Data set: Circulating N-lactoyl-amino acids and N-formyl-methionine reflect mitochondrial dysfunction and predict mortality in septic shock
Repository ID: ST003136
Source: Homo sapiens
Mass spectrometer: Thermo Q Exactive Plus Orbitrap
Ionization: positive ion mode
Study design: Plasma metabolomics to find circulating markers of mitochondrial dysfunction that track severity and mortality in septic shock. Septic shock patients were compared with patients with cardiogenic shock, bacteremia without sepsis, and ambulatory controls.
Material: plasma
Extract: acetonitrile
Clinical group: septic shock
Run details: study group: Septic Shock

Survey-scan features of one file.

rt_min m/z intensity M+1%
8.22 279.203 4.8e4 -
8.22 111.092 4.7e4 -
8.22 319.043 4.7e4 -
8.22 73.063 4.7e4 -
8.22 383.103 4.6e4 -
8.22 361.122 4.5e4 -
8.22 387.030 4.4e4 -
8.24 102.091 7.8e5 -
8.24 185.069 2.2e5 -
8.24 289.053 2.1e5 -
8.24 207.051 2.1e5 -
8.24 97.076 9.2e4 -
8.24 190.157 6.0e4 -
8.24 124.039 6.0e4 -
8.24 463.161 5.6e4 -
8.24 171.053 5.5e4 -
8.24 345.148 5.2e4 -
8.24 239.106 5.1e4 -
8.24 290.269 4.7e4 -
8.24 87.046 4.4e4 -
8.26 70.065 3.9e5 -
8.26 179.128 2.6e5 18
8.26 147.119 2.1e5 -
8.26 357.249 1.7e5 -
8.26 260.197 1.4e5 -
8.26 311.035 1.4e5 -
8.26 175.095 1.0e5 -
8.26 273.080 7.6e4 -
8.26 82.065 6.4e4 -
8.26 175.148 5.9e4 -
8.26 315.201 5.0e4 -
8.26 457.141 4.7e4 -
8.30 88.076 5.2e5 -
8.32 514.097 1.4e5 -
8.32 146.081 6.5e4 -
8.34 492.115 1.5e5 24
8.34 297.041 4.5e4 -
8.36 231.069 8.8e4 -
8.36 327.009 7.8e4 -
8.36 126.091 7.6e4 -
8.36 163.108 7.3e4 -
8.36 134.094 6.2e4 -
8.36 171.077 5.4e4 -
8.36 590.091 4.3e4 -
8.38 75.055 5.0e5 -
8.38 536.078 7.1e4 23
8.40 117.074 3.6e5 -
8.40 134.101 3.5e5 -
8.43 185.128 5.3e4 -
8.43 133.092 4.3e4 -
8.49 309.166 6.4e4 -
8.49 186.912 5.7e4 -
8.51 128.954 6.0e5 -
8.55 129.139 4.6e4 -
8.57 158.118 5.6e4 -
8.59 176.141 1.6e5 -
8.59 130.123 1.3e5 -
8.59 197.126 8.8e4 -
8.64 114.066 2.8e5 -
8.64 175.138 1.0e5 -
8.64 258.980 4.8e4 -
8.70 99.067 8.9e4 -
8.70 187.071 4.9e4 -
8.78 298.187 2.1e5 14
8.93 128.954 5.0e5 -
8.95 176.103 4.2e4 -
8.99 159.149 2.6e5 11
9.01 147.077 1.2e6 -
9.06 128.954 5.1e5 -
9.08 389.973 4.0e5 -
9.08 331.054 3.4e5 -
9.08 317.085 2.1e5 -
9.08 302.020 1.3e5 -
9.08 368.994 1.1e5 -
9.08 315.095 6.3e4 -
9.08 708.038 5.6e4 -
9.16 344.014 2.1e5 -
9.16 383.965 1.4e5 -
9.16 89.035 1.3e5 -
9.16 315.099 8.7e4 -
9.16 348.014 6.2e4 -
9.16 734.975 5.8e4 -
9.16 445.969 5.4e4 -
9.25 487.950 1.4e5 -
9.25 712.993 7.7e4 -
9.25 390.976 4.9e4 -
9.27 367.991 8.8e5 -
9.27 235.093 7.1e5 9
9.27 465.968 2.0e5 -
9.27 443.986 1.5e5 13
9.27 214.032 1.5e5 -
9.27 405.947 1.1e5 -
9.27 365.996 5.8e4 -
9.27 509.933 5.7e4 -
9.27 565.927 4.2e4 -
9.29 324.002 7.8e4 -
9.29 471.977 6.0e4 -
9.39 363.036 7.5e4 -
9.50 128.954 6.1e5 -
9.69 103.123 4.5e4 -
9.80 128.954 6.6e5 -
9.80 88.076 5.3e5 -
10.15 128.954 7.1e5 -
10.15 75.055 5.6e5 -
10.15 339.038 9.3e4 13
10.15 361.020 4.7e4 -
10.30 180.904 9.4e4 -
10.30 158.922 8.7e4 -
10.32 147.113 8.4e5 -
10.36 144.928 2.2e5 -
10.36 104.992 1.1e5 -
10.41 164.930 3.2e5 -
10.51 128.954 7.3e5 -
10.54 257.074 5.7e4 -
10.75 147.113 7.8e5 -
10.75 168.946 5.7e4 -
10.93 128.954 6.9e5 -
10.95 142.948 7.1e5 -
10.95 262.907 1.1e5 -
11.23 242.908 7.3e4 -
11.32 175.119 8.4e5 -
11.49 142.948 7.3e5 -
11.49 116.071 4.8e5 -
11.49 220.925 3.2e5 -
11.49 300.892 9.6e4 -
11.49 236.899 6.1e4 -
11.49 340.884 5.5e4 -
11.49 240.990 4.2e4 -
11.62 114.066 2.0e5 -
11.64 298.903 6.1e4 -
11.79 114.066 2.0e5 -
11.82 118.086 1.3e6 -
11.92 114.066 1.7e5 -
12.01 346.020 7.9e4 -
12.25 142.948 5.6e5 -
12.25 156.077 5.4e5 -
12.25 175.119 4.4e5 -
12.29 114.066 2.0e5 -
12.29 188.176 6.0e4 -
12.51 122.081 1.0e6 -
12.71 192.050 4.4e4 -
12.77 230.990 7.3e4 -
12.80 215.016 6.0e5 7
12.80 114.066 1.9e5 -
13.04 114.066 1.7e5 -
13.17 203.053 9.6e4 -
13.24 156.077 4.1e5 -
13.26 288.196 4.6e4 -
13.30 198.944 2.4e5 -
13.30 114.066 1.7e5 -
13.30 108.044 5.5e4 -
13.30 145.050 4.3e4 -
13.32 210.061 9.9e4 -
13.32 118.050 9.1e4 -
13.37 276.921 7.4e4 -
13.39 118.086 1.1e6 -
13.39 180.087 1.1e5 -
13.39 188.092 5.0e4 -
13.41 81.070 4.4e4 -
13.43 176.962 2.3e5 -
13.45 214.090 2.8e5 -
13.45 186.107 4.6e4 -
13.50 132.075 5.0e4 -
13.59 100.051 5.0e4 -
13.59 254.939 4.5e4 -
13.65 119.086 1.9e5 11
13.67 135.081 2.1e5 -
13.67 144.066 8.1e4 -
13.67 137.133 4.7e4 -
13.70 124.039 7.5e4 -
13.70 88.039 4.6e4 -
13.89 106.068 6.4e4 -
13.96 290.906 7.3e4 -
13.96 210.988 7.0e4 -
13.96 85.028 4.4e4 -
13.96 256.973 4.3e4 -
13.98 161.024 4.2e5 3
13.98 224.965 1.1e5 -
13.98 100.039 8.1e4 -
14.00 114.066 1.9e5 -
14.00 168.998 1.0e5 -
14.00 122.060 4.4e4 -
14.02 126.055 1.2e5 -
14.02 96.995 6.0e4 -
14.05 208.991 1.1e6 2
14.05 240.000 1.3e5 18
14.05 274.932 1.2e5 -
14.05 88.058 1.1e5 -
14.05 209.990 9.8e4 -
14.05 157.975 4.5e4 -
14.07 254.975 3.3e5 -
14.07 174.973 1.0e5 -
14.07 501.199 6.3e4 22
14.07 316.979 5.8e4 -
14.07 103.050 4.3e4 -
14.09 317.172 6.7e4 -
14.09 286.968 4.3e4 -
14.11 333.146 4.4e4 -
14.11 340.248 4.2e4 -
14.13 84.044 4.3e5 -
14.13 318.939 2.0e5 -
14.13 199.009 1.5e5 -
14.13 295.190 1.4e5 -
14.13 240.998 1.0e5 -
14.13 167.037 9.0e4 -
14.13 382.200 8.1e4 21
14.13 317.943 4.9e4 -
14.13 113.060 4.4e4 -
14.16 229.050 4.9e5 5
14.16 231.066 4.3e5 6
14.16 194.118 4.0e5 11
14.16 191.074 3.1e5 8
14.16 189.058 3.0e5 7
14.16 313.983 1.4e5 -
14.16 165.022 1.4e5 -
14.16 259.061 1.1e5 -
14.16 134.118 7.9e4 -
14.16 409.200 7.3e4 17
14.16 338.163 7.0e4 -
14.16 247.040 6.9e4 -
14.16 245.024 6.8e4 -
14.16 101.060 4.7e4 -
14.22 172.133 1.5e5 -
14.22 185.081 9.5e4 -
14.22 217.107 8.5e4 -
14.22 126.066 7.9e4 -
14.22 109.101 5.7e4 -
14.22 192.088 5.5e4 -
14.24 108.056 6.9e4 -
14.24 223.064 6.7e4 -
14.24 186.149 5.2e4 -
14.24 155.107 4.3e4 -
14.26 276.196 1.1e6 18
14.26 339.264 1.6e5 27
14.26 200.165 9.6e4 -
14.26 220.133 6.2e4 -
14.26 95.086 4.7e4 -
14.29 120.056 2.7e5 6
14.29 316.188 1.7e5 -
14.29 137.071 1.5e5 -
14.29 214.180 1.4e5 -
14.29 327.008 1.3e5 -
14.29 329.005 1.3e5 -
14.29 294.206 7.5e4 -
14.29 143.118 6.7e4 -
14.29 163.075 6.0e4 -
14.29 197.989 5.9e4 -
14.29 199.169 5.5e4 -
14.29 331.002 4.9e4 -
14.29 163.098 4.8e4 -
14.29 136.087 4.6e4 -
14.29 239.128 4.4e4 -
14.29 332.162 4.2e4 -
14.31 228.196 3.4e5 13
14.31 279.159 2.6e5 16
14.31 415.211 1.4e5 28
14.31 134.071 1.4e5 -
14.31 432.238 1.3e5 -
14.31 174.078 1.1e5 -
14.31 399.251 9.4e4 -
14.31 149.082 8.0e4 -
14.31 173.082 6.7e4 -
14.31 158.154 6.5e4 -
14.31 473.265 6.2e4 -
14.31 135.067 6.1e4 -
14.31 288.004 6.1e4 -
14.31 179.118 5.0e4 -
14.31 269.248 4.5e4 -
14.31 148.087 4.4e4 -
14.31 146.071 4.3e4 -
14.33 313.144 5.4e5 21
14.33 149.024 5.1e5 8
14.33 91.054 2.1e5 -
14.33 205.086 1.4e5 -
14.33 288.253 1.3e5 -
14.33 262.238 1.1e5 -
14.33 228.232 7.9e4 -
14.33 258.243 7.2e4 -
14.33 358.201 5.4e4 -
14.33 111.067 4.4e4 -
14.35 290.269 8.3e5 16
14.35 110.071 2.8e5 -
14.35 128.107 9.1e4 -
14.35 318.300 8.0e4 -
14.35 353.266 6.5e4 -
14.35 278.903 5.9e4 -
14.37 256.264 1.5e5 15
14.37 282.279 1.2e5 18
14.42 125.107 1.4e5 -
14.42 381.298 4.2e4 -
14.46 142.123 1.0e5 -
14.46 258.279 8.9e4 -
14.46 172.170 6.9e4 -
14.46 156.138 4.6e4 -
14.48 122.097 6.7e5 8
14.48 188.176 4.8e4 -
14.52 274.274 1.8e5 12
14.55 246.243 3.1e5 13
14.55 261.077 1.2e5 -
14.55 297.022 8.2e4 -
14.55 302.940 4.3e4 -
14.57 430.162 1.6e5 -
14.59 339.038 1.2e5 -
14.59 218.212 8.0e4 -
14.59 337.049 4.9e4 -
14.61 317.056 2.8e5 12
14.61 139.123 1.2e5 -
14.61 242.973 4.8e4 -
14.65 281.048 3.7e5 -
14.65 263.056 2.0e5 -
14.65 263.038 1.4e5 -
14.65 396.916 1.3e5 -
14.65 223.045 1.0e5 -
14.65 315.068 1.0e5 21
14.65 457.161 6.4e4 24
14.65 216.099 5.4e4 -
14.65 303.087 4.8e4 -
14.68 304.300 1.7e5 21
14.68 224.095 1.7e5 -
14.68 346.311 1.0e5 -
14.68 219.175 5.6e4 -
14.68 332.331 5.4e4 -
14.70 348.326 9.7e4 23
14.72 230.248 3.5e5 15
14.72 242.284 4.7e4 -
14.74 270.279 4.8e4 -
14.78 202.217 1.7e5 -
14.81 118.086 8.3e5 -
14.81 289.072 1.7e5 -
14.81 330.098 1.1e5 -
14.81 391.961 9.6e4 28
14.81 199.001 9.5e4 -
14.81 277.072 5.2e4 -
14.81 174.185 4.4e4 -
14.81 190.107 4.4e4 -
14.87 359.124 3.7e5 15
14.91 191.154 1.5e5 -
14.94 165.139 7.8e4 -
15.02 137.107 3.1e5 9
15.02 120.081 2.2e5 9
15.02 177.139 2.1e5 12
15.02 185.165 4.4e4 -
15.11 136.112 4.2e4 -
